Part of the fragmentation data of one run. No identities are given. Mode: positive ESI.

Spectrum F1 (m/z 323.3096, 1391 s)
[305.2771]=100;[306.1576]=29;[278.1756]=29;[239.0844]=21;[212.1636]=21;[277.1947]=17;[279.1389]=16;[313.7172]=16;[263.2365]=16;[281.1640]=14

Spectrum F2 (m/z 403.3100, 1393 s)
[385.3449]=100;[386.2663]=51;[284.2764]=41;[394.9564]=21;[255.2281]=20;[343.0924]=14;[341.3631]=14;[367.4075]=13;[371.3227]=10;[193.0368]=9

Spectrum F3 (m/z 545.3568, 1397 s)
[527.4354]=100;[528.3665]=28;[434.6790]=28;[457.0895]=27;[301.3576]=27;[340.0298]=26;[460.0775]=24;[413.2293]=23;[509.1177]=22;[363.3754]=21

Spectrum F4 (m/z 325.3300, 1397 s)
[325.3282]=100;[95.0867]=93;[109.1024]=91;[307.2085]=88;[123.1171]=78;[97.1023]=64;[121.1022]=55;[309.9630]=44;[307.2682]=43

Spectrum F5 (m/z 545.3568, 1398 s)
[527.3136]=100;[528.2914]=28;[529.4399]=16;[442.3409]=15;[457.4801]=10;[509.3907]=8;[539.2100]=7;[499.6660]=7;[471.2965]=7;[466.0421]=6

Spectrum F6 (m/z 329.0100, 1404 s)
[98.9853]=100;[174.9940]=26;[268.2663]=14;[176.9909]=12;[195.0381]=5;[252.9996]=4

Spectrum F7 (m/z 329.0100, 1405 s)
[252.9532]=100;[251.0104]=51;[268.2440]=21;[311.2351]=12;[175.0226]=11;[177.0418]=6;[269.2043]=3

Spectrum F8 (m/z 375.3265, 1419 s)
[319.1124]=100;[263.0495]=40;[375.3269]=7;[155.1075]=4;[109.1021]=4;[175.0439]=3

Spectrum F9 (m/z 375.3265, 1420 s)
[172.0882]=100;[188.0679]=92;[319.0243]=91;[216.0592]=41;[142.0951]=36;[155.1161]=34;[217.1547]=24;[171.1126]=19;[125.0802]=19;[173.0988]=17

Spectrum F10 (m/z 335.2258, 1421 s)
[317.2471]=100;[233.1331]=18;[205.1417]=14;[148.9774]=13;[275.1360]=13;[279.1754]=11;[318.3407]=9;[299.2012]=9;[291.7299]=9;[277.1891]=8

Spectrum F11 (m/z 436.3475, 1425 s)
[391.3699]=100;[307.2076]=33;[418.3701]=33;[419.3187]=28;[325.0501]=15;[380.2416]=15;[293.1584]=12;[324.0128]=9;[323.1429]=9;[381.2591]=7

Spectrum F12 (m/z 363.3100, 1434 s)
[195.0342]=100;[257.2161]=32;[89.0730]=20;[133.0068]=20;[177.1250]=15;[301.3244]=7;[319.2844]=6;[345.3019]=5;[247.0455]=4;[151.1097]=4

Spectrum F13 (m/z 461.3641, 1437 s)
[443.2387]=100;[453.1052]=16;[444.3030]=16;[384.2437]=15;[399.1906]=14;[433.2124]=13;[425.4720]=10;[452.3995]=9;[154.1159]=9;[419.1526]=9

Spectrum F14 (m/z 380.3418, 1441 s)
[363.2691]=100;[362.2422]=12;[335.2946]=10;[344.3636]=3

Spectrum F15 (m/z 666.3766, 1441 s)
[621.3162]=100;[509.1905]=39;[565.2538]=14;[335.1802]=9;[271.2083]=8;[453.1256]=8;[279.1167]=8;[184.0751]=7;[223.0533]=4;[433.1591]=4

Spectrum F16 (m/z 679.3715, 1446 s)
[662.3348]=100;[663.1573]=25;[669.9335]=22;[627.4236]=19;[538.5154]=16;[637.9413]=16;[377.3914]=16;[441.1954]=11;[647.7717]=11;[539.2992]=10

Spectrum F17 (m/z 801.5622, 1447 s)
[219.0954]=100;[783.7357]=24;[560.2253]=17;[545.5270]=15;[782.5231]=14;[784.5443]=13;[203.1662]=9;[551.6467]=8;[498.1413]=7;[691.7655]=7

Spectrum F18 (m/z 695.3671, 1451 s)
[677.5258]=100;[651.2206]=40;[571.6901]=32;[637.2582]=26;[634.0102]=22;[242.8860]=22;[635.2321]=21;[621.5414]=20;[525.3776]=20;[650.1934]=19

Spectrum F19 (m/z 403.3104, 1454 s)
[385.2841]=100;[284.2831]=96;[171.1591]=78;[367.4550]=67;[386.3028]=46;[283.1386]=27;[357.4391]=25;[375.2831]=24;[291.1837]=22;[347.1834]=19

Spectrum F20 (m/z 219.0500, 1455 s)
[140.9961]=100;[177.1599]=21;[191.1952]=16;[135.1040]=10;[151.1869]=10;[159.0191]=10;[201.1891]=9;[109.1165]=9;[137.1529]=8;[111.0172]=7

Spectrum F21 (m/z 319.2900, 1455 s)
[151.0979]=100;[150.9469]=86;[263.0499]=63;[133.0874]=43;[319.2948]=14;[301.2525]=6;[98.9855]=6;[315.0211]=5;[134.1515]=5

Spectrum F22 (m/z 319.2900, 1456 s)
[151.0913]=100;[133.0591]=22;[257.2047]=15;[89.0504]=13;[301.2906]=11;[263.0382]=4

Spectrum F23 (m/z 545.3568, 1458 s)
[527.3864]=100;[545.3578]=70;[528.4045]=35;[486.3933]=33;[510.2976]=21;[333.2417]=17;[367.2665]=13;[331.3973]=13;[501.5337]=13;[261.2845]=11

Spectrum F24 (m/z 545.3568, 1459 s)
[527.3862]=100;[528.3116]=30;[513.2605]=24;[515.3821]=14;[489.3817]=13;[340.1801]=12;[486.3736]=11;[415.2651]=11;[469.3798]=11;[487.3649]=10

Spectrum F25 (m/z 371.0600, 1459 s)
[195.0380]=100;[329.0105]=14;[116.9692]=12;[310.9999]=11;[268.9524]=8;[106.0874]=7;[371.0576]=7;[353.0475]=4

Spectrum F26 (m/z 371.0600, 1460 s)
[329.0027]=100;[355.1076]=89;[353.3058]=37;[259.1420]=19;[195.1495]=16;[295.1014]=14;[311.1631]=12;[310.3869]=9;[129.0805]=7;[147.0794]=6

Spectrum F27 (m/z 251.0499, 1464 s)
[233.2451]=100;[174.9468]=61;[117.0853]=21;[209.1814]=13;[215.2421]=11;[123.1536]=10;[193.0912]=9;[195.1571]=8;[205.2172]=7;[135.1386]=6

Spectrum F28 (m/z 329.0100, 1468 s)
[98.9853]=100;[174.9939]=27;[268.2662]=16;[176.9909]=14;[195.0381]=10;[252.9993]=3

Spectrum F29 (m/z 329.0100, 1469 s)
[252.9367]=100;[250.9617]=48;[268.2599]=16;[311.1416]=15;[174.9922]=11;[176.9836]=4;[269.1904]=4

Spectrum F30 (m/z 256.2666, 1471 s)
[238.1910]=100;[224.1462]=29;[102.1051]=17;[210.1956]=15;[239.1468]=13;[200.1425]=12;[221.2255]=10;[196.1242]=9;[214.1657]=8;[135.1136]=7

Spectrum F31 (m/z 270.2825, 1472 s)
[158.1088]=100;[252.2392]=23;[214.2067]=10;[238.1718]=9;[253.1915]=8;[242.1201]=5;[228.1421]=5;[210.1127]=4;[235.1022]=3;[196.1820]=3

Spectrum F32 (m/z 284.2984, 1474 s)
[256.2369]=100;[266.3181]=74;[248.2513]=43;[222.9742]=32;[267.3073]=25;[187.0309]=16;[249.2839]=15;[170.1290]=14;[227.1357]=13;[252.2111]=12

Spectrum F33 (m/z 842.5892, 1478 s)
[825.3711]=100;[824.3469]=41;[585.6580]=37;[782.6412]=31;[571.8409]=30;[826.2070]=29;[758.2242]=28;[830.4866]=24;[523.4834]=20;[573.4661]=19

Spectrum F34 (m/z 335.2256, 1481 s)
[233.0824]=100;[148.9944]=62;[317.3022]=59;[205.0577]=40;[223.0955]=31;[195.1743]=19;[285.2789]=12;[289.2350]=10;[251.1391]=10;[177.1094]=8

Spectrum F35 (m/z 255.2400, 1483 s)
[237.1341]=100;[219.1988]=23;[223.1086]=21;[185.1188]=13;[238.2205]=13;[209.2279]=11;[199.2010]=9;[220.1790]=8;[171.0656]=6;[213.1511]=6

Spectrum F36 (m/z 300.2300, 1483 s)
[300.2324]=100;[272.2970]=7;[282.2819]=4;[238.9177]=1;[149.1379]=1;[149.0095]=1;[185.1739]=1;[125.1175]=1

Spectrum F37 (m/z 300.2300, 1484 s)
[282.2286]=100;[283.1993]=64;[272.3399]=55;[254.2306]=32;[240.0339]=17;[268.2788]=17;[255.1183]=12;[244.1127]=11;[255.9828]=8;[257.1417]=8

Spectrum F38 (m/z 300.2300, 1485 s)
[282.2257]=100;[283.2126]=96;[272.1677]=45;[268.1569]=34;[265.3256]=26;[244.1408]=20;[284.0111]=17;[231.1850]=16;[245.1050]=14;[218.0909]=14

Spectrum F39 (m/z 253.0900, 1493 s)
[168.9859]=100;[95.0865]=71;[108.9277]=69;[109.1026]=63;[123.1180]=54;[132.9643]=52;[197.1350]=31;[116.9698]=31;[98.9857]=31;[211.1505]=29

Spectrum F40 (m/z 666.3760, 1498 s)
[621.3163]=100;[509.1902]=41;[565.2537]=18;[335.1805]=10;[279.1171]=9;[271.2085]=7;[453.1282]=7;[433.1585]=5;[223.0544]=4

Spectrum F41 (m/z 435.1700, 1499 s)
[229.0047]=100;[183.0434]=63;[165.0328]=19;[435.1730]=17;[379.1105]=15;[98.9852]=8;[117.0110]=5;[147.0221]=3;[417.1641]=3

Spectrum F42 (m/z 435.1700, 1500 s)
[228.9028]=100;[379.1320]=71;[183.0125]=12;[322.8257]=11;[417.3765]=11;[379.9360]=4;[165.0238]=4;[320.9492]=4

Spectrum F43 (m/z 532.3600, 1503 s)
[431.2388]=100;[487.3014]=73;[375.1759]=48;[532.3597]=31;[411.4741]=3

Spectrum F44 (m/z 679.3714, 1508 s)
[662.5046]=100;[661.5428]=35;[643.6391]=20;[619.2823]=19;[647.0234]=14;[491.7302]=13;[447.2188]=12;[621.9088]=12;[650.1891]=12;[585.3983]=11

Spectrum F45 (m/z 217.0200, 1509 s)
[199.1387]=100;[173.1173]=56;[161.1383]=24;[158.0544]=22;[111.0905]=20;[189.1211]=19;[155.1483]=18;[157.1013]=15;[175.9850]=13;[129.0948]=13

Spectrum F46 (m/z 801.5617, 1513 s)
[219.0612]=100;[784.6129]=36;[783.6287]=16;[792.0864]=15;[545.5709]=14;[573.5194]=13;[203.1386]=10;[782.6429]=10;[728.4720]=9;[727.6665]=8

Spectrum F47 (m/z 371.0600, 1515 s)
[195.0380]=100;[116.9691]=12;[329.0104]=12;[310.9998]=9;[268.9523]=7;[371.0580]=7;[106.0874]=4;[353.0473]=4

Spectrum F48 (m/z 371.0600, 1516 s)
[328.9590]=100;[355.0247]=52;[353.1335]=27;[194.9127]=21;[259.1712]=14;[295.0392]=14;[241.1256]=10;[311.1234]=9;[268.7406]=7;[128.9809]=7

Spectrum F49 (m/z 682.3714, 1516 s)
[581.2477]=100;[637.3121]=54;[525.1816]=13;[103.9882]=4;[289.6860]=4;[555.7983]=4;[209.7798]=4;[172.1744]=4

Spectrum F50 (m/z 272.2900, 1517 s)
[272.2874]=100;[159.1590]=12;[158.1556]=8;[160.1622]=4;[98.9762]=1;[149.1958]=1

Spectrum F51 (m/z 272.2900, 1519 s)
[159.1802]=100;[158.0662]=96;[160.0815]=54;[254.2206]=26;[255.2294]=20;[215.2019]=7;[244.2852]=4

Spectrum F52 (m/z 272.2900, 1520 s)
[159.1176]=100;[158.1539]=72;[160.1172]=25;[272.2914]=20;[255.0667]=10;[254.0269]=7;[264.3288]=4;[213.1102]=4

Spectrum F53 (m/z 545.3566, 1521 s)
[527.3582]=100;[510.4202]=33;[528.3844]=31;[487.2659]=17;[536.3872]=17;[489.2712]=16;[484.9706]=15;[398.4246]=14;[431.4545]=11;[443.2901]=9

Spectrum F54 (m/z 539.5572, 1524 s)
[270.2020]=100;[523.3914]=67;[522.2404]=13;[521.3378]=8;[284.1915]=4;[270.9662]=3

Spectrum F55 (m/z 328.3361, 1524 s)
[98.9852]=100;[195.0379]=83;[268.2668]=20;[116.9685]=12;[174.9941]=11;[161.1432]=10;[278.2108]=8;[130.8345]=8;[212.8949]=8;[129.8291]=7

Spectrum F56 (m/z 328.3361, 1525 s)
[252.9954]=100;[251.0605]=46;[310.3559]=27;[268.3152]=24;[311.1477]=20;[252.0200]=17;[174.8001]=12;[172.1180]=7;[283.2519]=6;[299.8254]=5

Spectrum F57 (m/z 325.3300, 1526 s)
[123.1177]=100;[95.0865]=72;[307.2101]=49;[307.2677]=40;[109.8805]=39;[137.1348]=38;[301.0555]=36;[237.1145]=35;[154.9185]=34;[115.9656]=33

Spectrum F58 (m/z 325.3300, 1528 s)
[307.2755]=100;[289.3274]=23;[308.2550]=15;[293.2460]=13;[223.1497]=11;[151.1573]=10;[284.2388]=10;[275.2975]=10;[179.1851]=9;[281.1117]=9

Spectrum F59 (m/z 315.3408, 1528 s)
[273.3010]=100;[297.3005]=14;[255.2904]=11;[272.2974]=10;[187.1132]=7;[297.2250]=5;[104.0721]=4

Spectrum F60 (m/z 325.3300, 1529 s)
[307.2635]=100;[289.2494]=34;[293.1707]=22;[265.0430]=20;[308.2995]=16;[275.3445]=11;[280.2307]=10;[123.1477]=10;[251.2790]=10;[267.1593]=8

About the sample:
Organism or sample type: Mus musculus
MS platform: LTQ Orbitrap Velos
Preparation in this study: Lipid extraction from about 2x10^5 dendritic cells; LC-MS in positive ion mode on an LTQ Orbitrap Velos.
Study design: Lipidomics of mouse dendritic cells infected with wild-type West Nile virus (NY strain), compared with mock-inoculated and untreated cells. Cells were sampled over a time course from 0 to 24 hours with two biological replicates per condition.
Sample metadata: time: 4 h; material: dendritic cells; method: lipidomics, positive mode, LTQ Orbitrap Velos; treatment: West Nile virus wild type (WNV-NY)
Project: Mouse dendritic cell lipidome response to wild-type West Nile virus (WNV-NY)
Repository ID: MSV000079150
